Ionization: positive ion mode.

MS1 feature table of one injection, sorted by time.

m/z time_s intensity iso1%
741.696 1018 1.2e1 -
599.633 1018 1.1e1 -
628.579 1019 3.4e1 -
640.581 1019 3.1e1 -
520.480 1019 2.6e1 -
698.645 1019 2.5e1 -
532.482 1019 2.3e1 -
506.457 1019 2.2e1 -
718.696 1019 3.9e1 -
692.706 1019 3.5e1 -
551.525 1019 3.4e1 -
496.481 1019 2.6e1 47
494.472 1019 1.8e1 -
394.309 1019 1.6e1 -
508.927 1019 1.4e1 -
102.073 1019 9.0e0 -
534.490 1020 2.7e1 -
485.349 1020 1.8e1 -
383.282 1020 1.7e1 -
734.660 1020 1.4e1 -
735.746 1020 1.2e1 -
603.548 1020 3.8e1 -
651.654 1020 3.4e1 -
615.560 1020 2.8e1 -
583.596 1020 2.8e1 -
359.241 1020 1.5e1 -
185.119 1020 1.4e1 -
173.083 1020 1.2e1 -
510.501 1021 3.3e1 -
124.086 1021 1.3e1 -
355.281 1021 3.1e1 -
719.720 1021 2.5e1 -
748.752 1021 2.0e1 -
480.451 1021 1.4e1 -
577.541 1022 4.1e1 -
642.593 1022 3.5e1 -
593.416 1022 3.5e1 -
129.986 1022 3.5e1 -
507.462 1022 1.8e1 -
482.463 1022 1.5e1 -
